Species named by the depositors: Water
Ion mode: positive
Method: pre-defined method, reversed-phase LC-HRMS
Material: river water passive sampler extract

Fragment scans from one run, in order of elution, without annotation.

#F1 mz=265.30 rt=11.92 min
mz 57.0684 intensity 68;
mz 81.0684 intensity 59;
mz 105.0674 intensity 100;
mz 107.0829 intensity 83;
mz 119.0839 intensity 47;
mz 129.0676 intensity 49;
mz 131.0818 intensity 51;
mz 133.1001 intensity 49;
mz 143.0822 intensity 53;
mz 145.0941 intensity 61;
mz 145.0992 intensity 56;
mz 157.0966 intensity 50;
mz 157.1001 intensity 47;
mz 159.1159 intensity 52;
mz 171.1150 intensity 51;
mz 173.1262 intensity 62;
mz 256.2595 intensity 46;
mz 256.2977 intensity 54

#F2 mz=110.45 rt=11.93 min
mz 51.0221 intensity 6;
mz 55.0536 intensity 11;
mz 58.0643 intensity 100;
mz 59.0709 intensity 26;
mz 62.9276 intensity 26;
mz 62.9610 intensity 4;
mz 64.9243 intensity 7;
mz 64.9265 intensity 7;
mz 65.0374 intensity 10;
mz 66.0318 intensity 5;
mz 67.0521 intensity 8;
mz 77.0372 intensity 10;
mz 79.0511 intensity 8;
mz 79.0536 intensity 10;
mz 80.9698 intensity 9;
mz 80.9723 intensity 14;
mz 91.0515 intensity 8;
mz 93.0434 intensity 10

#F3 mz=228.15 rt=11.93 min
mz 55.0525 intensity 74;
mz 67.0533 intensity 53;
mz 77.0372 intensity 73;
mz 79.0524 intensity 61;
mz 81.0671 intensity 62;
mz 91.0515 intensity 69;
mz 91.0541 intensity 69;
mz 93.0678 intensity 100;
mz 95.0815 intensity 63;
mz 95.0843 intensity 57;
mz 105.0674 intensity 85;
mz 107.0843 intensity 65;
mz 109.0999 intensity 54;
mz 119.0809 intensity 68;
mz 119.0854 intensity 74;
mz 131.0818 intensity 58;
mz 133.1001 intensity 61;
mz 218.1513 intensity 57

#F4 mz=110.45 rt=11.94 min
mz 51.0211 intensity 5;
mz 55.0536 intensity 9;
mz 58.0643 intensity 100;
mz 59.0720 intensity 31;
mz 62.9276 intensity 27;
mz 64.9254 intensity 9;
mz 65.0374 intensity 9;
mz 66.0330 intensity 4;
mz 67.0521 intensity 8;
mz 67.0567 intensity 4;
mz 70.0636 intensity 4;
mz 77.0335 intensity 6;
mz 77.0360 intensity 11;
mz 79.0524 intensity 8;
mz 80.9724 intensity 18;
mz 91.0515 intensity 7;
mz 91.0542 intensity 7;
mz 93.0421 intensity 8

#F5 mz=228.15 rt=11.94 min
mz 55.0525 intensity 65;
mz 77.0372 intensity 44;
mz 79.0512 intensity 47;
mz 79.0537 intensity 43;
mz 91.0528 intensity 64;
mz 93.0678 intensity 72;
mz 95.0843 intensity 42;
mz 105.0660 intensity 66;
mz 105.0689 intensity 100;
mz 107.0815 intensity 55;
mz 119.0809 intensity 57;
mz 119.0839 intensity 83;
mz 131.0834 intensity 64;
mz 133.0985 intensity 72;
mz 143.0839 intensity 40;
mz 145.0959 intensity 48;
mz 145.0992 intensity 48;
mz 147.1134 intensity 43

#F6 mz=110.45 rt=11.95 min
mz 51.0221 intensity 8;
mz 55.0525 intensity 13;
mz 58.0643 intensity 100;
mz 59.0709 intensity 28;
mz 62.9276 intensity 25;
mz 62.9610 intensity 5;
mz 64.9254 intensity 6;
mz 65.0363 intensity 10;
mz 65.0386 intensity 9;
mz 67.0533 intensity 14;
mz 77.0372 intensity 15;
mz 79.0512 intensity 8;
mz 79.0549 intensity 7;
mz 80.9724 intensity 16;
mz 91.0501 intensity 8;
mz 91.0528 intensity 9;
mz 93.0407 intensity 8;
mz 93.0434 intensity 10

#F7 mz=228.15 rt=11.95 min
mz 55.0525 intensity 64;
mz 55.0546 intensity 57;
mz 79.0537 intensity 60;
mz 81.0684 intensity 57;
mz 91.0515 intensity 97;
mz 93.0678 intensity 84;
mz 95.0843 intensity 63;
mz 105.0675 intensity 100;
mz 107.0829 intensity 52;
mz 117.0674 intensity 54;
mz 119.0824 intensity 83;
mz 129.0677 intensity 48;
mz 131.0818 intensity 54;
mz 133.1001 intensity 69;
mz 143.0855 intensity 59;
mz 145.0975 intensity 56;
mz 157.0984 intensity 53;
mz 169.0974 intensity 47

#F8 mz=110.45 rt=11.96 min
mz 51.0221 intensity 6;
mz 55.0525 intensity 14;
mz 58.0643 intensity 100;
mz 59.0720 intensity 33;
mz 62.9276 intensity 27;
mz 62.9610 intensity 7;
mz 64.9243 intensity 7;
mz 65.0352 intensity 7;
mz 65.0374 intensity 12;
mz 67.0533 intensity 11;
mz 77.0347 intensity 12;
mz 77.0372 intensity 11;
mz 79.0512 intensity 9;
mz 79.0536 intensity 8;
mz 80.9723 intensity 17;
mz 91.0528 intensity 10;
mz 93.0420 intensity 6;
mz 93.0447 intensity 8

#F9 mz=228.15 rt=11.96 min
mz 55.0515 intensity 48;
mz 57.0684 intensity 46;
mz 67.0533 intensity 45;
mz 77.0372 intensity 43;
mz 79.0524 intensity 52;
mz 81.0671 intensity 52;
mz 91.0515 intensity 76;
mz 93.0678 intensity 71;
mz 105.0674 intensity 88;
mz 107.0843 intensity 64;
mz 109.0970 intensity 44;
mz 119.0839 intensity 97;
mz 131.0818 intensity 47;
mz 133.0985 intensity 100;
mz 143.0838 intensity 51;
mz 145.0992 intensity 56;
mz 161.0929 intensity 48;
mz 161.0983 intensity 43

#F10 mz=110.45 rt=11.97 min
mz 51.0221 intensity 6;
mz 55.0525 intensity 11;
mz 58.0643 intensity 100;
mz 59.0720 intensity 30;
mz 62.9276 intensity 30;
mz 64.9254 intensity 7;
mz 65.0363 intensity 11;
mz 67.0498 intensity 5;
mz 67.0521 intensity 9;
mz 69.0438 intensity 4;
mz 72.9960 intensity 4;
mz 77.0372 intensity 13;
mz 79.0512 intensity 6;
mz 79.0549 intensity 7;
mz 80.9723 intensity 14;
mz 91.0528 intensity 9;
mz 93.0420 intensity 7;
mz 103.9538 intensity 4

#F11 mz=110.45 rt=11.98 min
mz 51.0221 intensity 8;
mz 55.0494 intensity 6;
mz 55.0536 intensity 12;
mz 58.0643 intensity 100;
mz 59.0720 intensity 28;
mz 62.9276 intensity 28;
mz 64.9243 intensity 7;
mz 65.0374 intensity 9;
mz 67.0533 intensity 12;
mz 72.9960 intensity 5;
mz 77.0372 intensity 19;
mz 77.0396 intensity 8;
mz 79.0524 intensity 9;
mz 80.9698 intensity 12;
mz 80.9723 intensity 13;
mz 91.0515 intensity 10;
mz 91.0541 intensity 9;
mz 93.0420 intensity 8

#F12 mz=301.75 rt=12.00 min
mz 57.0674 intensity 66;
mz 57.0695 intensity 89;
mz 88.0730 intensity 65;
mz 109.0955 intensity 77;
mz 119.0809 intensity 100;
mz 133.0953 intensity 84;
mz 133.0985 intensity 61;
mz 143.0788 intensity 65;
mz 143.0838 intensity 71;
mz 155.0849 intensity 71;
mz 164.9194 intensity 61;
mz 171.1132 intensity 74;
mz 173.0892 intensity 59;
mz 211.1118 intensity 57;
mz 213.1277 intensity 58;
mz 284.2931 intensity 62;
mz 299.1601 intensity 78;
mz 299.2038 intensity 89

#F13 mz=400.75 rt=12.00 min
mz 164.9176 intensity 27;
mz 329.0674 intensity 47;
mz 329.0750 intensity 81;
mz 329.0827 intensity 68;
mz 344.0916 intensity 37;
mz 344.0968 intensity 56;
mz 344.1046 intensity 89;
mz 344.1098 intensity 50;
mz 372.0962 intensity 100;
mz 372.1097 intensity 50;
mz 372.1179 intensity 26;
mz 372.3427 intensity 36;
mz 379.2138 intensity 29;
mz 383.2293 intensity 27;
mz 385.2380 intensity 39;
mz 387.1747 intensity 28;
mz 387.2079 intensity 27;
mz 388.3440 intensity 37

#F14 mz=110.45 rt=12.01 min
mz 51.0201 intensity 4;
mz 51.0232 intensity 5;
mz 55.0526 intensity 9;
mz 58.0632 intensity 100;
mz 59.0720 intensity 31;
mz 62.9265 intensity 25;
mz 62.9610 intensity 6;
mz 64.9254 intensity 7;
mz 65.0375 intensity 11;
mz 67.0533 intensity 9;
mz 77.0372 intensity 13;
mz 79.0500 intensity 4;
mz 79.0525 intensity 7;
mz 80.9711 intensity 11;
mz 80.9749 intensity 7;
mz 91.0515 intensity 10;
mz 93.0421 intensity 7;
mz 93.0448 intensity 7

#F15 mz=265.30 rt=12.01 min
mz 69.0684 intensity 12;
mz 105.0661 intensity 11;
mz 109.0985 intensity 14;
mz 119.0840 intensity 15;
mz 129.0677 intensity 16;
mz 131.0835 intensity 13;
mz 145.0959 intensity 12;
mz 145.0993 intensity 15;
mz 157.0985 intensity 39;
mz 157.1055 intensity 17;
mz 159.1143 intensity 12;
mz 169.0993 intensity 18;
mz 171.1151 intensity 15;
mz 227.1393 intensity 19;
mz 240.1131 intensity 12;
mz 255.1373 intensity 100;
mz 256.1361 intensity 12;
mz 256.1451 intensity 12

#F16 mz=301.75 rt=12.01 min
mz 57.0674 intensity 56;
mz 69.0695 intensity 55;
mz 88.0731 intensity 100;
mz 88.0757 intensity 71;
mz 105.0689 intensity 45;
mz 106.0844 intensity 62;
mz 107.0844 intensity 49;
mz 119.0809 intensity 48;
mz 121.0977 intensity 60;
mz 121.1008 intensity 49;
mz 145.0976 intensity 47;
mz 157.1002 intensity 55;
mz 171.1133 intensity 46;
mz 197.1287 intensity 42;
mz 284.2885 intensity 82;
mz 284.2956 intensity 75;
mz 297.1846 intensity 43;
mz 299.2064 intensity 40

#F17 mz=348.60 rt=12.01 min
mz 98.9781 intensity 34;
mz 98.9823 intensity 45;
mz 119.0840 intensity 36;
mz 133.1002 intensity 38;
mz 217.1139 intensity 37;
mz 244.1301 intensity 95;
mz 244.1344 intensity 92;
mz 259.1510 intensity 56;
mz 327.0792 intensity 37;
mz 328.3244 intensity 33;
mz 329.0778 intensity 100;
mz 329.0829 intensity 62;
mz 344.0918 intensity 50;
mz 344.0970 intensity 78;
mz 344.1048 intensity 69;
mz 344.1100 intensity 66;
mz 344.1152 intensity 37;
mz 345.1994 intensity 37

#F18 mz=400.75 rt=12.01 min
mz 121.0993 intensity 26;
mz 329.0676 intensity 46;
mz 329.0752 intensity 86;
mz 329.0930 intensity 27;
mz 344.0970 intensity 73;
mz 344.1022 intensity 85;
mz 345.1055 intensity 29;
mz 372.0937 intensity 100;
mz 372.0991 intensity 74;
mz 373.0963 intensity 25;
mz 373.1044 intensity 25;
mz 373.2048 intensity 24;
mz 385.2300 intensity 28;
mz 385.2383 intensity 53;
mz 387.2467 intensity 25;
mz 388.3304 intensity 33;
mz 388.3387 intensity 56;
mz 388.3498 intensity 32

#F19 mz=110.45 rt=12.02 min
mz 51.0222 intensity 7;
mz 55.0526 intensity 15;
mz 58.0643 intensity 100;
mz 59.0709 intensity 29;
mz 62.9276 intensity 25;
mz 62.9621 intensity 5;
mz 64.9254 intensity 7;
mz 64.9288 intensity 4;
mz 65.0375 intensity 9;
mz 67.0533 intensity 9;
mz 69.0427 intensity 4;
mz 77.0360 intensity 12;
mz 79.0512 intensity 9;
mz 79.0537 intensity 7;
mz 80.9724 intensity 17;
mz 80.9762 intensity 5;
mz 91.0515 intensity 8;
mz 93.0434 intensity 9

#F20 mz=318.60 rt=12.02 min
mz 70.0378 intensity 18;
mz 88.0204 intensity 15;
mz 105.0675 intensity 14;
mz 107.0830 intensity 13;
mz 125.0125 intensity 14;
mz 129.1012 intensity 15;
mz 131.0835 intensity 14;
mz 157.0985 intensity 14;
mz 159.1160 intensity 14;
mz 165.0457 intensity 100;
mz 241.1561 intensity 14;
mz 268.2578 intensity 20;
mz 268.2624 intensity 31;
mz 268.2670 intensity 18;
mz 303.1482 intensity 23;
mz 303.1531 intensity 21;
mz 303.1580 intensity 15;
mz 313.1777 intensity 17

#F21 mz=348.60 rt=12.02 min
mz 98.9809 intensity 95;
mz 98.9851 intensity 47;
mz 107.0859 intensity 41;
mz 121.1039 intensity 39;
mz 159.1143 intensity 53;
mz 217.1201 intensity 41;
mz 244.1235 intensity 40;
mz 244.1301 intensity 100;
mz 244.1410 intensity 49;
mz 259.1533 intensity 56;
mz 259.1578 intensity 47;
mz 329.0727 intensity 64;
mz 329.0778 intensity 92;
mz 329.0829 intensity 95;
mz 329.2255 intensity 45;
mz 339.1930 intensity 47;
mz 344.1022 intensity 83;
mz 344.1074 intensity 70

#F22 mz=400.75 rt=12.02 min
mz 121.0993 intensity 38;
mz 329.0778 intensity 100;
mz 329.0854 intensity 68;
mz 329.0930 intensity 25;
mz 330.0819 intensity 27;
mz 344.0996 intensity 80;
mz 344.1179 intensity 26;
mz 345.0951 intensity 27;
mz 345.1081 intensity 28;
mz 372.0910 intensity 89;
mz 372.0991 intensity 97;
mz 372.1100 intensity 53;
mz 373.1017 intensity 28;
mz 385.2300 intensity 42;
mz 385.2355 intensity 36;
mz 385.2438 intensity 28;
mz 388.3415 intensity 56;
mz 399.2474 intensity 33

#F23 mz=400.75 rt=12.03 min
mz 109.0999 intensity 31;
mz 329.0675 intensity 44;
mz 329.0803 intensity 100;
mz 330.0818 intensity 31;
mz 344.0917 intensity 53;
mz 344.1021 intensity 88;
mz 344.1100 intensity 43;
mz 372.0909 intensity 80;
mz 372.1017 intensity 88;
mz 372.1153 intensity 24;
mz 372.3455 intensity 27;
mz 373.0989 intensity 26;
mz 373.1044 intensity 25;
mz 385.2327 intensity 29;
mz 387.1997 intensity 34;
mz 387.2522 intensity 27;
mz 388.3386 intensity 42;
mz 395.2184 intensity 25

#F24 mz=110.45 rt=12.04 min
mz 51.0211 intensity 4;
mz 55.0525 intensity 13;
mz 58.0643 intensity 100;
mz 59.0709 intensity 23;
mz 62.9276 intensity 26;
mz 62.9610 intensity 4;
mz 64.9254 intensity 6;
mz 65.0375 intensity 11;
mz 66.0318 intensity 4;
mz 67.0510 intensity 8;
mz 67.0533 intensity 7;
mz 77.0372 intensity 12;
mz 77.0409 intensity 5;
mz 79.0537 intensity 8;
mz 80.9711 intensity 11;
mz 91.0528 intensity 11;
mz 93.0394 intensity 5;
mz 93.0434 intensity 7

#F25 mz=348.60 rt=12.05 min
mz 98.9795 intensity 51;
mz 98.9837 intensity 59;
mz 109.0985 intensity 31;
mz 143.0856 intensity 32;
mz 217.1180 intensity 31;
mz 244.1300 intensity 60;
mz 244.1410 intensity 31;
mz 259.1532 intensity 29;
mz 327.0690 intensity 34;
mz 327.0817 intensity 50;
mz 329.0701 intensity 54;
mz 329.0752 intensity 100;
mz 329.0803 intensity 45;
mz 331.1948 intensity 35;
mz 339.1852 intensity 39;
mz 344.0995 intensity 75;
mz 345.1941 intensity 30;
mz 345.2072 intensity 33

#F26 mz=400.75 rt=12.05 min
mz 164.9195 intensity 29;
mz 329.0726 intensity 69;
mz 329.0828 intensity 48;
mz 344.0970 intensity 71;
mz 344.1021 intensity 62;
mz 345.1028 intensity 27;
mz 354.3409 intensity 28;
mz 372.0963 intensity 100;
mz 372.1126 intensity 31;
mz 372.3455 intensity 38;
mz 373.0962 intensity 31;
mz 373.1017 intensity 29;
mz 381.2012 intensity 25;
mz 381.2204 intensity 26;
mz 385.2271 intensity 30;
mz 385.2327 intensity 30;
mz 385.2409 intensity 30;
mz 388.3386 intensity 28

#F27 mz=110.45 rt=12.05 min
mz 51.0211 intensity 6;
mz 55.0525 intensity 13;
mz 58.0643 intensity 100;
mz 59.0709 intensity 27;
mz 62.9276 intensity 24;
mz 64.9254 intensity 7;
mz 65.0375 intensity 10;
mz 67.0533 intensity 9;
mz 69.0415 intensity 5;
mz 77.0372 intensity 13;
mz 79.0524 intensity 10;
mz 79.0549 intensity 5;
mz 80.9711 intensity 15;
mz 91.0515 intensity 17;
mz 93.0421 intensity 9;
mz 93.0461 intensity 7;
mz 103.9524 intensity 4;
mz 105.0660 intensity 4

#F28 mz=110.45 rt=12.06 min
mz 51.0211 intensity 6;
mz 55.0525 intensity 11;
mz 58.0643 intensity 100;
mz 59.0720 intensity 25;
mz 62.9276 intensity 22;
mz 64.9254 intensity 7;
mz 65.0352 intensity 8;
mz 65.0375 intensity 8;
mz 66.0318 intensity 4;
mz 67.0521 intensity 10;
mz 77.0360 intensity 14;
mz 79.0524 intensity 10;
mz 79.0549 intensity 7;
mz 80.9724 intensity 11;
mz 80.9762 intensity 5;
mz 91.0515 intensity 12;
mz 91.0542 intensity 15;
mz 93.0434 intensity 8

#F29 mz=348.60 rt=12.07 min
mz 98.9837 intensity 80;
mz 107.0829 intensity 73;
mz 107.0858 intensity 83;
mz 109.0970 intensity 83;
mz 121.0977 intensity 71;
mz 143.0839 intensity 71;
mz 145.0942 intensity 69;
mz 159.1178 intensity 77;
mz 189.0126 intensity 73;
mz 203.0519 intensity 66;
mz 217.1201 intensity 72;
mz 327.0817 intensity 64;
mz 329.0726 intensity 70;
mz 329.0802 intensity 100;
mz 329.2280 intensity 68;
mz 339.2317 intensity 66;
mz 343.1965 intensity 62;
mz 344.0943 intensity 64

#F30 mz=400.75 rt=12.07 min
mz 164.9177 intensity 13;
mz 329.0802 intensity 19;
mz 344.0995 intensity 20;
mz 345.1002 intensity 10;
mz 354.3329 intensity 38;
mz 354.3488 intensity 17;
mz 372.0990 intensity 18;
mz 372.3455 intensity 100;
mz 373.1938 intensity 12;
mz 373.3457 intensity 16;
mz 373.3566 intensity 20;
mz 375.2224 intensity 10;
mz 377.1664 intensity 14;
mz 385.2382 intensity 17;
mz 387.2135 intensity 11;
mz 397.1967 intensity 10;
mz 399.1632 intensity 13;
mz 399.2445 intensity 17

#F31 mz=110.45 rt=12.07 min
mz 51.0222 intensity 6;
mz 55.0526 intensity 14;
mz 58.0633 intensity 100;
mz 59.0710 intensity 37;
mz 62.9276 intensity 25;
mz 64.9255 intensity 7;
mz 65.0364 intensity 11;
mz 66.0330 intensity 5;
mz 67.0522 intensity 9;
mz 67.0545 intensity 10;
mz 77.0348 intensity 12;
mz 77.0372 intensity 16;
mz 79.0512 intensity 8;
mz 79.0537 intensity 11;
mz 80.9712 intensity 12;
mz 91.0515 intensity 15;
mz 91.0556 intensity 11;
mz 93.0435 intensity 10

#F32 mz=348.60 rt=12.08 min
mz 98.9810 intensity 100;
mz 98.9838 intensity 85;
mz 105.0661 intensity 62;
mz 107.0844 intensity 62;
mz 119.0856 intensity 68;
mz 121.0993 intensity 65;
mz 147.0778 intensity 78;
mz 157.0968 intensity 80;
mz 159.1143 intensity 68;
mz 217.1119 intensity 76;
mz 217.1202 intensity 73;
mz 327.0717 intensity 82;
mz 329.2231 intensity 70;
mz 329.2307 intensity 86;
mz 331.1847 intensity 61;
mz 331.2077 intensity 66;
mz 339.1982 intensity 73;
mz 343.2357 intensity 62

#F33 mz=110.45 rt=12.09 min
mz 51.0222 intensity 8;
mz 53.0371 intensity 4;
mz 55.0526 intensity 9;
mz 58.0643 intensity 100;
mz 59.0720 intensity 28;
mz 62.9276 intensity 23;
mz 64.9255 intensity 7;
mz 65.0364 intensity 12;
mz 67.0522 intensity 10;
mz 77.0360 intensity 11;
mz 77.0397 intensity 8;
mz 79.0500 intensity 6;
mz 79.0525 intensity 10;
mz 80.9712 intensity 12;
mz 91.0529 intensity 16;
mz 93.0421 intensity 7;
mz 93.0448 intensity 7;
mz 103.9539 intensity 4

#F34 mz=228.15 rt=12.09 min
mz 55.0526 intensity 76;
mz 55.0547 intensity 51;
mz 67.0510 intensity 49;
mz 77.0372 intensity 53;
mz 79.0525 intensity 60;
mz 81.0672 intensity 62;
mz 91.0529 intensity 75;
mz 93.0665 intensity 87;
mz 95.0830 intensity 55;
mz 105.0675 intensity 80;
mz 105.0704 intensity 85;
mz 107.0844 intensity 60;
mz 119.0840 intensity 100;
mz 121.0993 intensity 60;
mz 129.0662 intensity 55;
mz 133.0986 intensity 68;
mz 145.0994 intensity 54;
mz 157.0985 intensity 52

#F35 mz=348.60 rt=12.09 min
mz 81.0672 intensity 35;
mz 98.9810 intensity 100;
mz 105.0690 intensity 45;
mz 107.0830 intensity 44;
mz 109.0985 intensity 49;
mz 119.0856 intensity 38;
mz 121.0978 intensity 38;
mz 131.0835 intensity 45;
mz 145.0994 intensity 37;
mz 159.1161 intensity 38;
mz 173.1319 intensity 34;
mz 203.0500 intensity 36;
mz 217.1099 intensity 49;
mz 217.1161 intensity 43;
mz 327.0768 intensity 54;
mz 339.1982 intensity 45;
mz 343.1499 intensity 39;
mz 343.2201 intensity 35

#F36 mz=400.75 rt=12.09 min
mz 88.0731 intensity 5;
mz 88.0757 intensity 4;
mz 106.0844 intensity 5;
mz 164.9160 intensity 4;
mz 173.1300 intensity 6;
mz 354.3384 intensity 33;
mz 355.3301 intensity 5;
mz 355.3380 intensity 10;
mz 372.3349 intensity 28;
mz 372.3484 intensity 100;
mz 373.1913 intensity 5;
mz 373.3432 intensity 15;
mz 373.3514 intensity 20;
mz 373.3595 intensity 9;
mz 374.3529 intensity 4;
mz 385.2356 intensity 4;
mz 385.2411 intensity 4;
mz 389.2080 intensity 4

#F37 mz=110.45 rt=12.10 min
mz 51.0221 intensity 5;
mz 53.0371 intensity 4;
mz 55.0546 intensity 9;
mz 58.0643 intensity 100;
mz 59.0709 intensity 24;
mz 62.9276 intensity 29;
mz 64.9254 intensity 6;
mz 65.0375 intensity 12;
mz 67.0533 intensity 10;
mz 69.0672 intensity 3;
mz 77.0360 intensity 12;
mz 79.0524 intensity 8;
mz 80.9711 intensity 14;
mz 80.9736 intensity 13;
mz 91.0528 intensity 11;
mz 93.0434 intensity 8;
mz 103.9538 intensity 4;
mz 105.0675 intensity 4

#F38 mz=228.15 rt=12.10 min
mz 55.0536 intensity 59;
mz 67.0510 intensity 44;
mz 67.0533 intensity 52;
mz 79.0512 intensity 57;
mz 81.0684 intensity 49;
mz 91.0515 intensity 70;
mz 91.0555 intensity 42;
mz 93.0665 intensity 80;
mz 93.0692 intensity 69;
mz 95.0843 intensity 50;
mz 105.0689 intensity 97;
mz 119.0824 intensity 100;
mz 119.0855 intensity 84;
mz 133.0953 intensity 47;
mz 133.1002 intensity 48;
mz 143.0839 intensity 46;
mz 145.0976 intensity 50;
mz 157.1002 intensity 49

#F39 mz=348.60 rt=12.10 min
mz 81.0684 intensity 44;
mz 88.0717 intensity 64;
mz 88.0743 intensity 51;
mz 95.0843 intensity 49;
mz 98.9809 intensity 100;
mz 98.9851 intensity 53;
mz 107.0829 intensity 40;
mz 107.0858 intensity 43;
mz 119.0840 intensity 43;
mz 145.1010 intensity 53;
mz 164.9177 intensity 48;
mz 217.1160 intensity 47;
mz 217.1201 intensity 41;
mz 327.0741 intensity 44;
mz 329.2203 intensity 45;
mz 339.2058 intensity 43;
mz 343.1887 intensity 48;
mz 343.2225 intensity 45

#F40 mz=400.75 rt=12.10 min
mz 88.0743 intensity 4;
mz 102.0901 intensity 3;
mz 106.0858 intensity 4;
mz 106.0887 intensity 2;
mz 354.3356 intensity 34;
mz 354.3488 intensity 11;
mz 354.3567 intensity 3;
mz 355.3351 intensity 7;
mz 355.3405 intensity 9;
mz 355.3457 intensity 6;
mz 355.3537 intensity 3;
mz 372.3238 intensity 3;
mz 372.3455 intensity 100;
mz 372.3726 intensity 3;
mz 373.3430 intensity 14;
mz 373.3484 intensity 23;
mz 373.3566 intensity 18;
mz 374.3527 intensity 4

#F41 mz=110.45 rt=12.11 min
mz 51.0221 intensity 6;
mz 55.0536 intensity 10;
mz 58.0643 intensity 100;
mz 59.0709 intensity 30;
mz 62.9276 intensity 26;
mz 64.9232 intensity 4;
mz 64.9266 intensity 5;
mz 65.0375 intensity 11;
mz 65.0397 intensity 6;
mz 66.0318 intensity 4;
mz 67.0510 intensity 10;
mz 77.0360 intensity 10;
mz 79.0524 intensity 7;
mz 79.0549 intensity 5;
mz 80.9724 intensity 11;
mz 91.0515 intensity 13;
mz 93.0407 intensity 6;
mz 93.0434 intensity 7

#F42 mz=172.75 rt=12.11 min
mz 55.0525 intensity 87;
mz 57.0684 intensity 27;
mz 62.9265 intensity 34;
mz 67.0521 intensity 100;
mz 70.0624 intensity 34;
mz 70.0648 intensity 29;
mz 77.0360 intensity 28;
mz 79.0537 intensity 31;
mz 81.0684 intensity 40;
mz 91.0528 intensity 69;
mz 95.0843 intensity 35;
mz 105.0675 intensity 51;
mz 109.0985 intensity 31;
mz 115.0515 intensity 31;
mz 119.0824 intensity 28;
mz 129.0677 intensity 28;
mz 135.0410 intensity 29;
mz 135.0442 intensity 35

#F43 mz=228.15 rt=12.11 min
mz 55.0515 intensity 60;
mz 55.0536 intensity 61;
mz 67.0533 intensity 45;
mz 77.0360 intensity 61;
mz 79.0537 intensity 51;
mz 81.0684 intensity 70;
mz 91.0528 intensity 74;
mz 93.0678 intensity 82;
mz 95.0843 intensity 50;
mz 105.0689 intensity 100;
mz 107.0829 intensity 41;
mz 109.0985 intensity 46;
mz 119.0824 intensity 66;
mz 131.0834 intensity 42;
mz 133.1002 intensity 59;
mz 143.0805 intensity 41;
mz 143.0839 intensity 41;
mz 145.0993 intensity 55

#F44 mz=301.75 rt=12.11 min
mz 57.0684 intensity 91;
mz 57.0706 intensity 43;
mz 70.0648 intensity 81;
mz 88.0730 intensity 64;
mz 88.0757 intensity 91;
mz 95.0843 intensity 46;
mz 106.0844 intensity 100;
mz 109.1014 intensity 47;
mz 119.0855 intensity 44;
mz 131.0834 intensity 45;
mz 143.0822 intensity 48;
mz 145.0976 intensity 44;
mz 157.0967 intensity 48;
mz 169.0992 intensity 58;
mz 207.1208 intensity 45;
mz 237.1637 intensity 94;
mz 284.2861 intensity 62;
mz 284.2932 intensity 82

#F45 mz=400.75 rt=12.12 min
mz 70.0636 intensity 2;
mz 71.0837 intensity 2;
mz 88.0743 intensity 4;
mz 102.0887 intensity 3;
mz 106.0829 intensity 3;
mz 106.0858 intensity 3;
mz 121.1008 intensity 2;
mz 310.3123 intensity 2;
mz 354.3382 intensity 39;
mz 354.3541 intensity 5;
mz 355.3378 intensity 6;
mz 355.3431 intensity 7;
mz 372.3482 intensity 100;
mz 373.3511 intensity 18;
mz 374.3446 intensity 2;
mz 374.3554 intensity 2;
mz 375.2088 intensity 2;
mz 383.2349 intensity 2

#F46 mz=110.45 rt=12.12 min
mz 51.0211 intensity 5;
mz 55.0535 intensity 11;
mz 58.0643 intensity 100;
mz 59.0709 intensity 31;
mz 62.9276 intensity 24;
mz 62.9599 intensity 4;
mz 64.9265 intensity 7;
mz 65.0363 intensity 10;
mz 66.0329 intensity 4;
mz 67.0532 intensity 9;
mz 67.0567 intensity 4;
mz 77.0384 intensity 14;
mz 79.0536 intensity 8;
mz 80.9723 intensity 13;
mz 91.0528 intensity 14;
mz 91.0568 intensity 5;
mz 93.0434 intensity 7;
mz 93.0461 intensity 5

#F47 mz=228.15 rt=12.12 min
mz 55.0515 intensity 83;
mz 55.0535 intensity 83;
mz 67.0521 intensity 67;
mz 69.0671 intensity 59;
mz 77.0371 intensity 60;
mz 79.0511 intensity 60;
mz 79.0536 intensity 61;
mz 81.0671 intensity 58;
mz 91.0528 intensity 79;
mz 93.0664 intensity 93;
mz 95.0842 intensity 71;
mz 95.0870 intensity 59;
mz 105.0688 intensity 93;
mz 107.0828 intensity 65;
mz 119.0839 intensity 100;
mz 131.0817 intensity 56;
mz 131.0865 intensity 55;
mz 157.0965 intensity 60

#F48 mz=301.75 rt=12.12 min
mz 57.0673 intensity 86;
mz 57.0705 intensity 82;
mz 69.0706 intensity 63;
mz 70.0624 intensity 75;
mz 88.0716 intensity 63;
mz 106.0843 intensity 68;
mz 109.0969 intensity 65;
mz 119.0823 intensity 80;
mz 131.0817 intensity 62;
mz 133.0952 intensity 59;
mz 133.0984 intensity 88;
mz 133.1017 intensity 69;
mz 145.0958 intensity 59;
mz 165.0456 intensity 63;
mz 171.1205 intensity 60;
mz 183.1168 intensity 60;
mz 284.2906 intensity 100;
mz 284.3000 intensity 65

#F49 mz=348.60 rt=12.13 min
mz 88.0716 intensity 75;
mz 88.0743 intensity 63;
mz 98.9822 intensity 60;
mz 98.9850 intensity 64;
mz 102.0900 intensity 76;
mz 106.0843 intensity 94;
mz 107.0828 intensity 80;
mz 119.0839 intensity 66;
mz 121.0605 intensity 77;
mz 133.1001 intensity 76;
mz 133.1049 intensity 67;
mz 155.1426 intensity 70;
mz 217.1116 intensity 100;
mz 217.1158 intensity 87;
mz 217.1220 intensity 74;
mz 327.0713 intensity 59;
mz 329.2303 intensity 67;
mz 345.2043 intensity 62

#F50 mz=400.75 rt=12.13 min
mz 88.0716 intensity 2;
mz 88.0743 intensity 3;
mz 88.0769 intensity 3;
mz 102.0886 intensity 2;
mz 106.0828 intensity 3;
mz 310.3071 intensity 2;
mz 354.3380 intensity 30;
mz 355.3243 intensity 2;
mz 355.3322 intensity 5;
mz 355.3375 intensity 7;
mz 355.3455 intensity 6;
mz 355.3587 intensity 2;
mz 372.3479 intensity 100;
mz 373.3481 intensity 19;
mz 373.3535 intensity 18;
mz 374.3497 intensity 2;
mz 374.3606 intensity 2;
mz 374.3660 intensity 2

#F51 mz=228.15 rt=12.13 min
mz 55.0504 intensity 63;
mz 55.0535 intensity 71;
mz 67.0521 intensity 74;
mz 79.0511 intensity 62;
mz 81.0683 intensity 63;
mz 91.0528 intensity 64;
mz 93.0691 intensity 86;
mz 95.0815 intensity 74;
mz 95.0842 intensity 82;
mz 105.0688 intensity 93;
mz 119.0823 intensity 81;
mz 119.0854 intensity 100;
mz 129.0660 intensity 56;
mz 131.0833 intensity 73;
mz 133.1001 intensity 78;
mz 145.1008 intensity 64;
mz 155.0831 intensity 63;
mz 157.1001 intensity 68

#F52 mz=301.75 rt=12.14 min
mz 57.0673 intensity 69;
mz 69.0660 intensity 59;
mz 106.0857 intensity 55;
mz 107.0814 intensity 47;
mz 117.0673 intensity 47;
mz 119.0808 intensity 57;
mz 123.0784 intensity 54;
mz 145.1008 intensity 56;
mz 159.1141 intensity 83;
mz 161.0893 intensity 56;
mz 161.1000 intensity 69;
mz 164.9193 intensity 65;
mz 165.0474 intensity 62;
mz 165.0510 intensity 60;
mz 169.0991 intensity 62;
mz 209.1317 intensity 70;
mz 241.1581 intensity 59;
mz 284.2977 intensity 100

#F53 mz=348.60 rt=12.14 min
mz 55.0535 intensity 45;
mz 57.0684 intensity 49;
mz 88.0743 intensity 75;
mz 98.9808 intensity 100;
mz 106.0843 intensity 46;
mz 107.0828 intensity 48;
mz 107.0857 intensity 49;
mz 109.0998 intensity 65;
mz 121.0991 intensity 54;
mz 155.1408 intensity 46;
mz 159.1141 intensity 52;
mz 217.1137 intensity 52;
mz 310.3071 intensity 47;
mz 327.0763 intensity 88;
mz 339.1952 intensity 44;
mz 339.2081 intensity 44;
mz 341.2148 intensity 51;
mz 345.2043 intensity 61

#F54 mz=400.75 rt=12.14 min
mz 70.0647 intensity 2;
mz 88.0743 intensity 4;
mz 102.0900 intensity 2;
mz 106.0814 intensity 2;
mz 106.0857 intensity 3;
mz 164.9157 intensity 2;
mz 310.3146 intensity 2;
mz 354.3353 intensity 31;
mz 354.3406 intensity 28;
mz 355.3375 intensity 7;
mz 355.3428 intensity 8;
mz 372.3208 intensity 2;
mz 372.3479 intensity 100;
mz 373.3509 intensity 23;
mz 374.3416 intensity 2;
mz 374.3551 intensity 4;
mz 374.3633 intensity 2;
mz 387.1745 intensity 2

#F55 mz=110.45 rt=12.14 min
mz 51.0211 intensity 6;
mz 55.0525 intensity 11;
mz 58.0643 intensity 100;
mz 59.0720 intensity 27;
mz 62.9265 intensity 26;
mz 64.9265 intensity 9;
mz 65.0374 intensity 10;
mz 66.0341 intensity 4;
mz 67.0521 intensity 9;
mz 77.0372 intensity 10;
mz 77.0409 intensity 5;
mz 79.0512 intensity 8;
mz 79.0536 intensity 7;
mz 80.9723 intensity 15;
mz 91.0528 intensity 11;
mz 91.0582 intensity 4;
mz 93.0420 intensity 9;
mz 103.9538 intensity 5

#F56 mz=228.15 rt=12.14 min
mz 55.0525 intensity 75;
mz 77.0372 intensity 77;
mz 79.0512 intensity 54;
mz 79.0536 intensity 58;
mz 81.0696 intensity 64;
mz 91.0528 intensity 65;
mz 93.0664 intensity 72;
mz 95.0829 intensity 65;
mz 105.0646 intensity 64;
mz 105.0674 intensity 100;
mz 107.0829 intensity 55;
mz 119.0839 intensity 83;
mz 119.0870 intensity 58;
mz 131.0818 intensity 64;
mz 133.1001 intensity 71;
mz 143.0805 intensity 55;
mz 145.0992 intensity 56;
mz 157.0984 intensity 58

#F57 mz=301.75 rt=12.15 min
mz 55.0536 intensity 56;
mz 105.0674 intensity 49;
mz 107.0814 intensity 54;
mz 107.0843 intensity 47;
mz 119.0824 intensity 57;
mz 145.0975 intensity 57;
mz 145.1026 intensity 48;
mz 164.9212 intensity 55;
mz 165.0438 intensity 79;
mz 165.0474 intensity 100;
mz 165.0510 intensity 63;
mz 169.0992 intensity 45;
mz 171.1150 intensity 46;
mz 171.1187 intensity 47;
mz 175.1101 intensity 51;
mz 197.1325 intensity 52;
mz 283.1321 intensity 50;
mz 299.1965 intensity 60

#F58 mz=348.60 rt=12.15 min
mz 69.0683 intensity 62;
mz 73.0464 intensity 59;
mz 88.0730 intensity 83;
mz 98.9809 intensity 100;
mz 98.9851 intensity 58;
mz 119.0824 intensity 62;
mz 121.0946 intensity 59;
mz 121.0976 intensity 62;
mz 121.1007 intensity 57;
mz 145.0992 intensity 60;
mz 147.1168 intensity 59;
mz 157.0966 intensity 60;
mz 164.9230 intensity 58;
mz 173.0911 intensity 64;
mz 217.1221 intensity 62;
mz 327.0739 intensity 61;
mz 329.2253 intensity 74;
mz 331.1870 intensity 66

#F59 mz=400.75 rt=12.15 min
mz 70.0636 intensity 3;
mz 88.0743 intensity 4;
mz 95.0815 intensity 2;
mz 102.0887 intensity 2;
mz 102.0929 intensity 2;
mz 106.0843 intensity 3;
mz 310.3048 intensity 3;
mz 310.3098 intensity 2;
mz 354.3328 intensity 32;
mz 354.3381 intensity 35;
mz 355.3377 intensity 7;
mz 355.3430 intensity 7;
mz 372.3481 intensity 100;
mz 373.3456 intensity 18;
mz 373.3510 intensity 19;
mz 374.3499 intensity 3;
mz 374.3580 intensity 3;
mz 375.2086 intensity 2

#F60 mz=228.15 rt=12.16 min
mz 55.0525 intensity 75;
mz 77.0359 intensity 49;
mz 77.0396 intensity 49;
mz 79.0512 intensity 55;
mz 81.0671 intensity 65;
mz 91.0501 intensity 60;
mz 91.0528 intensity 100;
mz 93.0678 intensity 82;
mz 95.0829 intensity 70;
mz 105.0689 intensity 78;
mz 107.0814 intensity 54;
mz 107.0843 intensity 55;
mz 119.0839 intensity 88;
mz 119.0870 intensity 71;
mz 121.0976 intensity 70;
mz 133.0969 intensity 72;
mz 143.0822 intensity 51;
mz 147.1151 intensity 49
